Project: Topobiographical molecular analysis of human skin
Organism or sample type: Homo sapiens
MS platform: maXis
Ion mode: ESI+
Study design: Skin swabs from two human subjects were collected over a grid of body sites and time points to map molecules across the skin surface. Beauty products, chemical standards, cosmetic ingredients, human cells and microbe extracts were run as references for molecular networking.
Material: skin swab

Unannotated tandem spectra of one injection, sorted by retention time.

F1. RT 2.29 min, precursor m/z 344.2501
mz_values = { 105.033, 133.086, 163.075, 164.079, 177.112, 221.139, 239.150, 283.179, 327.202, 328.204 };
intensity_values = { 33, 67, 75, 11, 34, 12, 11, 7, 100, 17 };

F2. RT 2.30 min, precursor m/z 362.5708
mz_values = { 105.034, 129.101, 143.119, 163.074, 164.079, 171.114, 185.168, 213.161, 343.156, 360.207 };
intensity_values = { 36, 20, 28, 100, 22, 26, 33, 13, 19, 28 };

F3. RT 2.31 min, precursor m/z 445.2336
mz_values = { 139.117, 143.082, 159.080, 193.084, 199.109, 229.117, 247.133, 265.144, 266.147, 437.693 };
intensity_values = { 8, 8, 7, 8, 8, 7, 23, 100, 13, 6 };

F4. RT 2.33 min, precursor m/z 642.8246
mz_values = { 159.093, 216.120, 227.109, 244.104, 336.151, 337.106, 369.195, 491.597, 519.293, 581.612 };
intensity_values = { 100, 83, 96, 77, 74, 79, 83, 70, 81, 72 };

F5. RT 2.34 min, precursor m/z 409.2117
mz_values = { 127.042, 172.075, 250.077, 251.101, 261.162, 265.109, 321.167, 383.430, 407.188, 407.279 };
intensity_values = { 41, 40, 60, 63, 88, 57, 44, 47, 100, 68 };

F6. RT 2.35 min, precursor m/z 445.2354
mz_values = { 119.083, 129.066, 159.115, 193.086, 219.133, 229.116, 247.133, 248.134, 265.143, 266.147 };
intensity_values = { 5, 5, 5, 5, 5, 5, 19, 5, 100, 11 };

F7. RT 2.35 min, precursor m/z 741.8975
mz_values = { 297.125, 298.160, 397.137, 425.153, 485.248, 495.232, 516.258, 518.981, 664.119, 699.065 };
intensity_values = { 100, 97, 82, 82, 90, 90, 79, 84, 82, 82 };

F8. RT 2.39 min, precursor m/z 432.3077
mz_values = { 133.084, 177.112, 221.136, 239.147, 309.192, 327.203, 371.230, 415.253, 416.256, 417.259 };
intensity_values = { 32, 39, 9, 9, 9, 9, 13, 100, 22, 10 };

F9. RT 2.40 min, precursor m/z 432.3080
mz_values = { 133.085, 177.112, 221.137, 243.132, 265.164, 327.201, 398.239, 415.254, 416.256, 417.260 };
intensity_values = { 20, 28, 12, 6, 7, 12, 5, 100, 31, 5 };

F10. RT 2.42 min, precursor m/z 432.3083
mz_values = { 133.086, 177.111, 221.139, 249.129, 265.162, 371.225, 397.240, 415.255, 416.255, 417.262 };
intensity_values = { 32, 40, 15, 10, 8, 8, 8, 100, 26, 9 };

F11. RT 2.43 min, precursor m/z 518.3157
mz_values = { 129.102, 171.078, 186.125, 199.106, 253.093, 307.107, 338.098, 352.162, 480.221, 516.208 };
intensity_values = { 100, 59, 57, 67, 80, 56, 57, 74, 81, 56 };

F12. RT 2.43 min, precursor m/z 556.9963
mz_values = { 129.104, 186.123, 244.131, 283.154, 334.147, 337.102, 347.153, 387.145, 480.217, 554.240 };
intensity_values = { 100, 43, 37, 45, 36, 44, 64, 37, 54, 51 };

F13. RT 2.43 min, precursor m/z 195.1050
mz_values = { 101.042, 107.054, 118.092, 138.125, 143.063, 147.081, 179.059, 184.052, 192.989, 193.066 };
intensity_values = { 72, 67, 58, 58, 70, 65, 100, 67, 65, 93 };

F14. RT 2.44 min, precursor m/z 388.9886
mz_values = { 129.104, 159.113, 226.119, 252.134, 253.093, 270.144, 371.228, 384.459, 384.710, 384.966 };
intensity_values = { 36, 15, 22, 16, 14, 18, 52, 100, 56, 37 };

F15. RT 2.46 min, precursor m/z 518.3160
mz_values = { 110.072, 129.102, 132.101, 159.115, 186.124, 253.094, 287.146, 337.103, 364.169, 512.271 };
intensity_values = { 74, 100, 54, 63, 47, 70, 58, 53, 49, 68 };

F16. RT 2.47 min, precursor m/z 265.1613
mz_values = { 98.978, 131.086, 149.059, 157.102, 159.115, 171.076, 193.087, 219.100, 229.119, 247.127 };
intensity_values = { 31, 31, 31, 35, 31, 30, 100, 31, 31, 31 };

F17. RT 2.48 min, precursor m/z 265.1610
mz_values = { 115.052, 121.096, 159.082, 162.092, 171.081, 187.113, 188.112, 193.089, 229.117, 247.133 };
intensity_values = { 22, 25, 36, 21, 25, 41, 23, 100, 28, 29 };

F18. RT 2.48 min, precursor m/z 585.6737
mz_values = { 102.054, 106.051, 110.071, 129.101, 187.105, 189.084, 229.120, 314.175, 365.141, 481.733 };
intensity_values = { 36, 39, 82, 100, 36, 35, 36, 41, 47, 42 };

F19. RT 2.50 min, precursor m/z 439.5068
mz_values = { 106.050, 221.075, 253.093, 430.718, 434.976, 435.229, 435.476, 437.236 };
intensity_values = { 4, 5, 5, 4, 5, 9, 4, 100 };

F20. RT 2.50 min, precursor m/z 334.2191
mz_values = { 105.032, 147.076, 149.059, 160.133, 173.128, 175.070, 229.155, 247.165, 257.152, 270.147 };
intensity_values = { 22, 19, 44, 100, 26, 20, 18, 34, 18, 25 };

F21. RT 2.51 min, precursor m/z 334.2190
mz_values = { 105.035, 147.075, 149.059, 160.133, 173.128, 175.069, 201.123, 215.129, 247.165, 316.186 };
intensity_values = { 24, 27, 100, 84, 28, 28, 20, 20, 55, 23 };

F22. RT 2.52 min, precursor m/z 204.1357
mz_values = { 109.052, 120.079, 127.076, 131.060, 137.029, 158.118, 159.121, 163.073, 188.065, 195.013 };
intensity_values = { 11, 8, 10, 10, 8, 100, 16, 8, 10, 10 };

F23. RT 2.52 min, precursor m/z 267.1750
mz_values = { 128.055, 147.079, 169.050, 187.091, 231.123, 248.138, 249.114, 249.148, 265.106, 265.138 };
intensity_values = { 52, 44, 44, 48, 78, 72, 54, 85, 56, 100 };

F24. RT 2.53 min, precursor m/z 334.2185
mz_values = { 147.076, 149.059, 160.133, 161.139, 173.126, 175.072, 183.114, 247.166, 270.144, 316.188 };
intensity_values = { 23, 48, 100, 10, 21, 32, 13, 34, 14, 13 };

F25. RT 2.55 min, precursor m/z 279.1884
mz_values = { 103.055, 120.080, 121.084, 132.101, 166.087, 167.089, 231.113, 232.118, 233.165, 277.118 };
intensity_values = { 17, 100, 12, 8, 41, 8, 18, 7, 9, 7 };

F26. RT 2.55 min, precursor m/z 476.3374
mz_values = { 133.086, 134.093, 177.113, 178.117, 221.137, 265.162, 327.197, 371.227, 459.280, 460.281 };
intensity_values = { 30, 7, 30, 6, 23, 8, 6, 6, 100, 25 };

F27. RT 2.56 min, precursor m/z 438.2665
mz_values = { 117.070, 120.081, 132.079, 186.040, 207.094, 252.058, 335.689, 393.243, 407.192, 413.216 };
intensity_values = { 68, 100, 66, 71, 97, 71, 84, 79, 71, 82 };

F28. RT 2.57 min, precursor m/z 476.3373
mz_values = { 133.086, 177.113, 221.139, 239.149, 265.166, 283.172, 371.228, 459.281, 460.282, 461.288 };
intensity_values = { 22, 21, 9, 5, 12, 5, 5, 100, 17, 6 };

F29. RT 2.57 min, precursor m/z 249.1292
mz_values = { 128.061, 129.064, 157.089, 161.096, 167.110, 187.076, 189.090, 191.104, 216.078, 231.102 };
intensity_values = { 73, 63, 44, 48, 63, 100, 50, 44, 46, 87 };

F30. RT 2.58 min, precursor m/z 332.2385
mz_values = { 105.032, 149.059, 151.074, 153.070, 173.127, 201.123, 219.132, 245.179, 249.110, 298.204 };
intensity_values = { 28, 100, 15, 12, 76, 28, 17, 17, 11, 16 };

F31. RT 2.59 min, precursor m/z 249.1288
mz_values = { 115.053, 116.060, 129.069, 141.070, 187.074, 189.091, 204.082, 213.113, 219.104, 231.122 };
intensity_values = { 72, 70, 43, 39, 69, 43, 39, 71, 55, 100 };

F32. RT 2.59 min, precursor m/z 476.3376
mz_values = { 133.087, 177.112, 213.124, 221.139, 265.168, 415.254, 441.275, 459.279, 460.283, 461.286 };
intensity_values = { 25, 19, 5, 14, 5, 6, 6, 100, 19, 8 };

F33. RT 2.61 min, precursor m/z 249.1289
mz_values = { 115.053, 128.061, 129.065, 141.070, 142.075, 159.080, 160.055, 187.073, 204.080, 221.119 };
intensity_values = { 100, 46, 44, 55, 44, 45, 44, 37, 40, 37 };

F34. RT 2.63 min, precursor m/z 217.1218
mz_values = { 101.058, 111.044, 129.055, 155.070, 156.074, 173.081, 174.083, 175.086, 189.090, 199.097 };
intensity_values = { 7, 43, 9, 81, 12, 100, 9, 3, 4, 7 };

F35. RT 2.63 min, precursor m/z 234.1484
mz_values = { 111.044, 125.096, 143.105, 155.071, 173.081, 199.065, 199.096, 217.107, 217.142, 218.111 };
intensity_values = { 4, 11, 5, 12, 45, 6, 9, 100, 6, 13 };

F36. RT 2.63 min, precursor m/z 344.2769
mz_values = { 105.034, 163.075, 164.080, 181.051, 185.164, 199.178, 213.159, 214.163, 227.175, 229.153 };
intensity_values = { 71, 100, 15, 10, 39, 19, 39, 12, 13, 11 };

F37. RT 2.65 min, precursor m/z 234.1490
mz_values = { 111.043, 129.054, 155.070, 173.080, 174.063, 174.085, 199.098, 217.108, 218.110, 219.103 };
intensity_values = { 11, 5, 9, 45, 3, 8, 8, 100, 18, 4 };

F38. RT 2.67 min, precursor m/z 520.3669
mz_values = { 133.086, 177.111, 221.138, 309.191, 327.211, 329.139, 459.275, 503.308, 504.311, 505.310 };
intensity_values = { 18, 8, 8, 6, 5, 5, 8, 100, 18, 9 };

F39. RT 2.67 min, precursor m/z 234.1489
mz_values = { 111.045, 128.063, 155.070, 156.069, 173.080, 174.081, 199.094, 217.107, 218.111, 219.104 };
intensity_values = { 12, 5, 17, 5, 44, 5, 9, 100, 16, 13 };

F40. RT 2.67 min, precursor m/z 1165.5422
mz_values = { 249.112, 250.116, 251.120, 267.123, 268.125, 417.158, 421.181, 429.177, 584.243, 639.208 };
intensity_values = { 100, 15, 5, 51, 17, 5, 12, 4, 5, 4 };

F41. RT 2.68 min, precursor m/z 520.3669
mz_values = { 133.086, 177.112, 221.137, 265.165, 309.190, 353.217, 459.285, 503.306, 504.309, 505.309 };
intensity_values = { 20, 27, 15, 7, 7, 9, 5, 100, 32, 7 };

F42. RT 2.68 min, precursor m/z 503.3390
mz_values = { 129.103, 133.086, 175.097, 177.112, 221.137, 239.088, 243.133, 265.165, 309.187, 327.200 };
intensity_values = { 17, 100, 15, 59, 21, 15, 15, 21, 12, 13 };

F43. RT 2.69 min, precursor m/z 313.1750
mz_values = { 103.054, 105.034, 120.081, 121.082, 149.060, 151.042, 166.086, 225.091, 235.054, 279.138 };
intensity_values = { 10, 10, 100, 9, 54, 18, 12, 10, 8, 12 };

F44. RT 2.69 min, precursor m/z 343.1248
mz_values = { 105.033, 163.075, 164.079, 181.050, 183.148, 185.165, 186.170, 211.142, 213.160, 236.080 };
intensity_values = { 93, 100, 34, 39, 16, 19, 13, 14, 29, 19 };

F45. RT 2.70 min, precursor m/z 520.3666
mz_values = { 133.085, 177.112, 219.102, 221.138, 265.164, 415.255, 459.284, 503.306, 504.309, 505.303 };
intensity_values = { 33, 27, 12, 16, 9, 8, 8, 100, 34, 8 };

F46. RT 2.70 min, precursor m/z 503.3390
mz_values = { 131.071, 133.086, 149.058, 177.113, 178.113, 221.139, 397.241, 415.249, 459.280, 497.667 };
intensity_values = { 18, 100, 15, 84, 16, 17, 14, 17, 21, 14 };

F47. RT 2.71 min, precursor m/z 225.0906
mz_values = { 104.029, 117.033, 147.043, 175.040, 191.106, 191.141, 192.041, 207.065, 208.068, 209.151 };
intensity_values = { 13, 10, 17, 25, 10, 9, 24, 100, 37, 22 };

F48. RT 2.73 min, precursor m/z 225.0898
mz_values = { 119.050, 127.075, 149.097, 173.134, 175.039, 192.041, 207.064, 207.111, 207.141, 208.070 };
intensity_values = { 12, 11, 12, 11, 60, 12, 100, 16, 11, 22 };

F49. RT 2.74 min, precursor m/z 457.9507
mz_values = { 129.104, 132.103, 186.122, 195.093, 239.089, 247.127, 301.100, 414.221, 455.216, 456.202 };
intensity_values = { 20, 20, 30, 14, 100, 31, 18, 33, 16, 27 };

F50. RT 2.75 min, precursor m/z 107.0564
mz_values = { 105.032, 105.068 };
intensity_values = { 100, 50 };

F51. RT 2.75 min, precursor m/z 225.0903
mz_values = { 121.029, 147.042, 149.095, 161.098, 167.109, 175.038, 176.040, 192.040, 207.065, 208.069 };
intensity_values = { 13, 14, 14, 10, 9, 42, 12, 16, 100, 24 };

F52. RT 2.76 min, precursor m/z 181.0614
mz_values = { 123.049, 124.984, 135.080, 153.055, 154.061, 159.063, 160.078, 172.051, 172.072, 179.146 };
intensity_values = { 64, 40, 39, 100, 39, 37, 54, 37, 40, 41 };

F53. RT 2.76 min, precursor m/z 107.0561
mz_values = { 105.032, 105.069 };
intensity_values = { 100, 97 };

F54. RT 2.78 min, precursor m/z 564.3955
mz_values = { 133.086, 167.071, 175.097, 177.113, 221.139, 309.191, 353.213, 547.333, 548.333, 549.337 };
intensity_values = { 24, 7, 5, 16, 10, 10, 5, 100, 32, 7 };

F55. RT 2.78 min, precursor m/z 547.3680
mz_values = { 129.101, 133.086, 177.114, 219.121, 221.139, 265.143, 309.184, 530.251, 544.840, 545.204 };
intensity_values = { 13, 100, 36, 15, 38, 12, 26, 12, 17, 18 };

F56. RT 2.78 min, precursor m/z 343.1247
mz_values = { 105.033, 110.036, 163.076, 164.076, 181.050, 182.053, 185.165, 199.061, 213.160, 325.092 };
intensity_values = { 30, 8, 46, 13, 100, 13, 17, 17, 18, 21 };

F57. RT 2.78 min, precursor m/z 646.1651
mz_values = { 129.102, 132.102, 215.141, 252.136, 307.151, 337.105, 365.138, 556.334, 568.348, 644.614 };
intensity_values = { 76, 34, 55, 33, 72, 100, 33, 33, 33, 34 };

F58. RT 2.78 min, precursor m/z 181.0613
mz_values = { 97.035, 97.062, 105.068, 111.044, 123.008, 138.030, 153.056, 162.107, 171.033, 172.070 };
intensity_values = { 32, 58, 32, 64, 90, 49, 100, 36, 32, 33 };

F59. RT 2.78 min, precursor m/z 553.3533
mz_values = { 181.048, 186.123, 249.111, 283.159, 291.120, 293.125, 295.152, 337.106, 338.109, 365.130 };
intensity_values = { 13, 13, 15, 13, 16, 13, 17, 100, 29, 20 };

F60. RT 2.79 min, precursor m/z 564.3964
mz_values = { 133.086, 177.113, 221.138, 265.164, 309.190, 337.105, 353.214, 547.331, 548.334, 549.338 };
intensity_values = { 30, 13, 9, 7, 6, 5, 6, 100, 26, 8 };

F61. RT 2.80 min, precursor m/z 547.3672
mz_values = { 133.085, 134.089, 177.111, 178.113, 221.141, 265.163, 309.195, 459.282, 503.318, 545.200 };
intensity_values = { 100, 21, 60, 28, 28, 23, 30, 21, 25, 33 };

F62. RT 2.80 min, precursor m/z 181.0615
mz_values = { 98.066, 108.021, 108.102, 110.034, 123.008, 125.062, 138.033, 151.071, 153.053, 171.066 };
intensity_values = { 25, 38, 26, 41, 39, 59, 41, 28, 100, 44 };

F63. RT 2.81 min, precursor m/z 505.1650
mz_values = { 133.106, 137.094, 153.053, 181.050, 191.143, 209.153, 210.157, 370.219, 451.108, 453.249 };
intensity_values = { 21, 37, 26, 21, 30, 100, 23, 20, 22, 27 };

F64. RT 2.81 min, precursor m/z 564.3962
mz_values = { 133.086, 177.112, 221.139, 265.165, 309.192, 353.216, 503.306, 547.333, 548.337, 549.335 };
intensity_values = { 16, 17, 8, 7, 6, 5, 4, 100, 27, 7 };

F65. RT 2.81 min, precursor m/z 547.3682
mz_values = { 133.086, 177.112, 178.117, 219.122, 221.140, 222.141, 265.165, 309.187, 459.280, 503.312 };
intensity_values = { 100, 81, 16, 15, 39, 15, 29, 18, 15, 24 };

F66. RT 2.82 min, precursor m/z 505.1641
mz_values = { 107.083, 133.102, 137.094, 181.048, 191.141, 209.154, 235.100, 263.137, 371.205, 453.252 };
intensity_values = { 36, 62, 39, 26, 53, 100, 31, 29, 35, 28 };

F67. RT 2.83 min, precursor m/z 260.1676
mz_values = { 125.096, 127.113, 133.105, 143.107, 160.063, 172.064, 188.058, 207.135, 209.154, 227.162 };
intensity_values = { 61, 42, 37, 100, 87, 41, 49, 85, 73, 56 };

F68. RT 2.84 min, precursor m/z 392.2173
mz_values = { 120.083, 137.060, 160.061, 172.062, 173.072, 188.061, 189.067, 260.150, 261.153, 325.144 };
intensity_values = { 34, 15, 12, 27, 16, 12, 23, 100, 16, 11 };

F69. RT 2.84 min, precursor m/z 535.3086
mz_values = { 109.101, 120.081, 135.118, 211.170, 212.171, 233.144, 267.154, 337.106, 533.122, 533.164 };
intensity_values = { 16, 22, 23, 100, 15, 17, 18, 16, 31, 21 };

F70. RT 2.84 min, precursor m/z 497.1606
mz_values = { 129.103, 167.077, 181.050, 183.052, 247.129, 267.154, 303.086, 337.107, 343.096, 491.069 };
intensity_values = { 28, 17, 100, 15, 22, 16, 18, 19, 25, 17 };

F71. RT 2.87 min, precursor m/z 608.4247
mz_values = { 133.084, 177.112, 221.138, 267.156, 283.169, 309.188, 547.327, 591.359, 592.364, 593.364 };
intensity_values = { 12, 9, 8, 30, 5, 7, 6, 100, 35, 10 };

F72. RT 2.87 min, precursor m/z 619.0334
mz_values = { 102.053, 118.086, 129.100, 159.115, 189.087, 253.094, 514.960, 615.347, 616.351, 617.091 };
intensity_values = { 46, 46, 46, 46, 56, 58, 47, 68, 100, 49 };

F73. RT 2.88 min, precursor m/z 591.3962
mz_values = { 131.072, 133.086, 165.052, 177.112, 197.079, 221.138, 309.192, 353.217, 503.306, 588.322 };
intensity_values = { 33, 100, 19, 90, 24, 67, 43, 28, 18, 19 };

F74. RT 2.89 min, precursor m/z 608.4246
mz_values = { 133.085, 177.113, 221.138, 265.168, 267.157, 309.196, 353.215, 547.334, 591.358, 592.362 };
intensity_values = { 26, 15, 11, 8, 18, 7, 9, 6, 100, 33 };

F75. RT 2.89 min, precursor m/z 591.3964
mz_values = { 133.086, 175.098, 177.111, 221.138, 265.163, 309.190, 353.217, 441.266, 547.330, 553.825 };
intensity_values = { 100, 21, 80, 61, 29, 22, 21, 18, 23, 20 };

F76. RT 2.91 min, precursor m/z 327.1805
mz_values = { 103.052, 107.069, 133.065, 137.060, 151.075, 163.075, 163.133, 263.108, 285.280, 295.132 };
intensity_values = { 17, 29, 25, 83, 19, 43, 100, 18, 20, 50 };

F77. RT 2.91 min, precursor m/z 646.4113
mz_values = { 129.101, 173.092, 182.108, 186.125, 215.138, 240.135, 240.169, 267.151, 271.096, 337.106 };
intensity_values = { 100, 33, 43, 59, 56, 46, 41, 33, 37, 29 };

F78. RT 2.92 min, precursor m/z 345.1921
mz_values = { 105.034, 122.036, 137.060, 163.075, 164.080, 181.048, 185.115, 186.119, 295.134, 296.137 };
intensity_values = { 14, 13, 61, 63, 13, 14, 100, 9, 7, 7 };

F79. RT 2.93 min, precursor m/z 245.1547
mz_values = { 97.103, 107.088, 125.097, 126.100, 143.105, 171.101, 172.103, 189.115, 219.090, 227.127 };
intensity_values = { 26, 17, 100, 14, 18, 71, 16, 55, 16, 61 };

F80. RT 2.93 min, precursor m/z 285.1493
mz_values = { 105.075, 140.047, 143.044, 223.094, 225.076, 247.165, 265.145, 283.115, 283.152, 283.212 };
intensity_values = { 36, 35, 35, 33, 33, 39, 48, 100, 49, 37 };

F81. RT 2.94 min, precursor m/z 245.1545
mz_values = { 97.102, 125.096, 126.100, 153.090, 171.101, 189.112, 198.188, 219.094, 227.128, 228.131 };
intensity_values = { 12, 75, 13, 14, 100, 51, 26, 12, 59, 11 };

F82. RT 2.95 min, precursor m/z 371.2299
mz_values = { 122.072, 133.101, 137.097, 149.134, 173.132, 191.143, 192.148, 209.154, 210.156, 214.119 };
intensity_values = { 21, 100, 51, 21, 21, 97, 21, 86, 20, 29 };

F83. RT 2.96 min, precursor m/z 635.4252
mz_values = { 133.088, 177.112, 221.140, 239.151, 265.163, 309.190, 353.218, 371.222, 397.243, 591.356 };
intensity_values = { 89, 100, 37, 29, 32, 33, 31, 26, 34, 25 };

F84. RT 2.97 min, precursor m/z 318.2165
mz_values = { 111.072, 124.081, 133.086, 155.100, 160.134, 167.035, 177.113, 199.124, 221.137, 243.151 };
intensity_values = { 20, 28, 100, 58, 22, 33, 78, 39, 54, 23 };

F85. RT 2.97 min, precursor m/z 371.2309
mz_values = { 105.069, 107.086, 122.073, 133.101, 137.095, 163.146, 191.143, 192.147, 209.153, 348.162 };
intensity_values = { 26, 16, 19, 100, 47, 15, 57, 21, 33, 20 };

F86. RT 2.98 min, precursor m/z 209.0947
mz_values = { 121.064, 131.049, 145.029, 147.042, 149.060, 177.054, 178.059, 181.088, 191.071, 192.073 };
intensity_values = { 12, 13, 24, 17, 34, 100, 11, 17, 37, 11 };

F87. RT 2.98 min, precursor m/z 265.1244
mz_values = { 115.055, 117.070, 145.064, 173.058, 190.062, 203.072, 205.086, 206.090, 209.116, 217.087 };
intensity_values = { 34, 24, 45, 82, 59, 27, 100, 23, 22, 67 };

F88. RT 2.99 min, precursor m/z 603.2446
mz_values = { 103.058, 107.050, 181.044, 197.082, 205.089, 236.103, 241.086, 291.118, 331.120, 547.643 };
intensity_values = { 58, 54, 65, 100, 55, 46, 46, 72, 48, 56 };

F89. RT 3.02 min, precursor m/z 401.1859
mz_values = { 167.071, 205.088, 211.096, 217.085, 272.148, 279.066, 323.129, 331.112, 351.128, 383.150 };
intensity_values = { 65, 44, 100, 62, 24, 23, 23, 34, 33, 71 };

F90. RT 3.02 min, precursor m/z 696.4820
mz_values = { 129.102, 133.084, 221.135, 265.164, 309.189, 353.219, 635.382, 679.411, 680.416, 681.418 };
intensity_values = { 13, 23, 11, 13, 15, 14, 12, 100, 39, 14 };

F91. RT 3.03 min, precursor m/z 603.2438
mz_values = { 209.047, 227.059, 228.063, 245.070, 246.075, 263.081, 415.164, 416.165, 417.172, 433.168 };
intensity_values = { 24, 37, 5, 42, 6, 25, 100, 17, 6, 7 };

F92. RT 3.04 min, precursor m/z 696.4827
mz_values = { 133.087, 177.109, 178.115, 221.136, 299.207, 309.187, 327.198, 679.409, 680.414, 681.411 };
intensity_values = { 22, 17, 8, 25, 9, 16, 9, 100, 27, 15 };

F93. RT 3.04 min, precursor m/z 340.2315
mz_values = { 105.034, 133.086, 155.100, 163.076, 177.112, 181.051, 199.127, 221.137, 338.107, 338.188 };
intensity_values = { 56, 40, 33, 100, 31, 16, 26, 49, 53, 21 };

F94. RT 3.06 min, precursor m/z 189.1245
mz_values = { 97.100, 108.087, 125.095, 135.079, 143.107, 153.090, 160.083, 171.101, 172.106, 186.086 };
intensity_values = { 9, 14, 100, 12, 17, 9, 9, 43, 11, 8 };

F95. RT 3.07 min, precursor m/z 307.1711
mz_values = { 102.047, 108.056, 127.076, 144.126, 167.062, 214.111, 247.081, 289.143, 291.195, 305.135 };
intensity_values = { 39, 38, 39, 38, 41, 45, 55, 66, 44, 100 };

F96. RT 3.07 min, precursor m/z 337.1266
mz_values = { 106.054, 136.083, 139.108, 145.051, 168.066, 198.014, 200.099, 271.140, 306.142, 335.178 };
intensity_values = { 59, 59, 61, 63, 61, 61, 66, 66, 73, 100 };

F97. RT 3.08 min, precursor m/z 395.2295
mz_values = { 147.050, 195.066, 201.141, 233.160, 335.853, 355.150, 375.147, 377.173, 384.157, 393.188 };
intensity_values = { 46, 100, 46, 46, 44, 44, 46, 70, 44, 85 };

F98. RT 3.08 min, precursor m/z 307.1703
mz_values = { 110.093, 117.089, 135.076, 141.065, 151.033, 182.099, 213.050, 242.083, 271.153, 305.135 };
intensity_values = { 29, 34, 29, 29, 30, 32, 30, 33, 30, 100 };

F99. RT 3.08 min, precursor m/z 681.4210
mz_values = { 129.100, 307.149, 337.105, 338.109, 365.135, 366.138, 367.136, 395.159, 646.122, 679.372 };
intensity_values = { 8, 9, 51, 14, 100, 25, 9, 7, 9, 8 };

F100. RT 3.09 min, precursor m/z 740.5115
mz_values = { 133.086, 177.112, 221.135, 309.197, 337.097, 353.217, 397.245, 723.436, 724.435, 725.436 };
intensity_values = { 29, 11, 23, 10, 7, 9, 14, 100, 28, 22 };

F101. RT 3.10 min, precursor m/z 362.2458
mz_values = { 105.033, 133.086, 155.099, 163.076, 177.112, 199.125, 221.137, 243.151, 265.166, 309.194 };
intensity_values = { 38, 100, 48, 87, 72, 48, 71, 29, 23, 20 };

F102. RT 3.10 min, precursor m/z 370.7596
mz_values = { 133.087, 155.098, 177.112, 199.126, 211.170, 221.138, 265.162, 276.155, 362.221, 362.721 };
intensity_values = { 22, 12, 23, 12, 15, 26, 13, 10, 100, 34 };

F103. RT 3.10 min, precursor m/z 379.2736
mz_values = { 133.087, 221.140, 233.070, 362.221, 362.724, 363.222, 370.737, 371.233, 373.213, 373.717 };
intensity_values = { 19, 16, 13, 66, 29, 13, 63, 20, 100, 52 };

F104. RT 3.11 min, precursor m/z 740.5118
mz_values = { 137.080, 209.118, 353.221, 365.128, 400.203, 409.225, 425.217, 723.446, 724.434, 725.444 };
intensity_values = { 41, 41, 41, 42, 61, 72, 48, 100, 72, 44 };

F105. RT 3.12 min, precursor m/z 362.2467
mz_values = { 105.033, 133.086, 163.076, 177.114, 199.126, 308.222, 326.231, 327.238, 344.242, 362.252 };
intensity_values = { 39, 18, 76, 17, 16, 22, 100, 30, 21, 65 };

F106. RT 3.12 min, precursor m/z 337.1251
mz_values = { 114.095, 131.083, 132.100, 151.116, 201.034, 213.080, 225.061, 241.089, 331.749, 335.182 };
intensity_values = { 21, 33, 20, 20, 21, 26, 20, 20, 20, 100 };

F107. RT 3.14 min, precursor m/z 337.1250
mz_values = { 129.090, 167.070, 175.121, 211.102, 220.087, 253.108, 259.091, 265.108, 335.185, 335.249 };
intensity_values = { 26, 25, 29, 27, 27, 25, 28, 32, 100, 26 };

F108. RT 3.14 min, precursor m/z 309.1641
mz_values = { 117.070, 121.037, 209.115, 223.112, 267.096, 276.169, 291.134, 292.138, 304.166, 307.152 };
intensity_values = { 6, 7, 5, 5, 7, 5, 100, 24, 6, 24 };

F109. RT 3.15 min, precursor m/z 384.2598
mz_values = { 133.086, 134.089, 146.094, 155.099, 177.112, 199.124, 221.140, 222.140, 243.151, 265.166 };
intensity_values = { 94, 20, 15, 30, 91, 61, 100, 14, 47, 23 };

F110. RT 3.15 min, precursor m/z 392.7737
mz_values = { 133.086, 177.110, 188.103, 199.128, 221.139, 243.152, 261.159, 265.164, 384.235, 384.734 };
intensity_values = { 52, 41, 29, 23, 29, 24, 24, 18, 100, 45 };

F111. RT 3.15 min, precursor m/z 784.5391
mz_values = { 133.087, 177.114, 241.039, 265.173, 266.168, 550.704, 565.385, 623.345, 767.461, 768.460 };
intensity_values = { 24, 21, 18, 24, 18, 18, 18, 22, 100, 59 };

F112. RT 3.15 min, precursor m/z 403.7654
mz_values = { 133.087, 188.101, 232.127, 384.236, 384.736, 392.749, 393.245, 395.227, 395.727, 396.228 };
intensity_values = { 33, 12, 13, 37, 21, 49, 23, 100, 33, 23 };

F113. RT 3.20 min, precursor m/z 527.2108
mz_values = { 110.036, 140.046, 153.055, 154.062, 181.050, 182.055, 185.081, 199.061, 325.092, 343.103 };
intensity_values = { 4, 7, 11, 5, 100, 11, 22, 8, 8, 24 };

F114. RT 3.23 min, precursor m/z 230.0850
mz_values = { 105.033, 106.036, 149.060, 150.063, 160.993, 179.000, 207.055, 211.096, 212.099, 215.019 };
intensity_values = { 35, 11, 100, 18, 6, 6, 5, 68, 14, 6 };

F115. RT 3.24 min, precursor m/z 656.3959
mz_values = { 129.101, 181.052, 186.123, 280.133, 285.192, 343.101, 373.168, 490.746, 540.279, 653.348 };
intensity_values = { 100, 78, 86, 43, 44, 80, 47, 48, 46, 49 };

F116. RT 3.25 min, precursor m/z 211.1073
mz_values = { 105.034, 149.059, 150.062 };
intensity_values = { 53, 100, 14 };

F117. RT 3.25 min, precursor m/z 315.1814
mz_values = { 105.034, 133.064, 149.059, 151.039, 177.091, 211.076, 237.090, 279.137, 297.144, 315.180 };
intensity_values = { 28, 44, 100, 17, 16, 23, 25, 48, 21, 44 };

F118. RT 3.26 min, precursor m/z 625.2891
mz_values = { 153.055, 181.050, 182.054, 199.062, 217.122, 247.133, 265.143, 266.148, 343.102, 344.106 };
intensity_values = { 8, 100, 15, 8, 6, 6, 47, 9, 60, 8 };
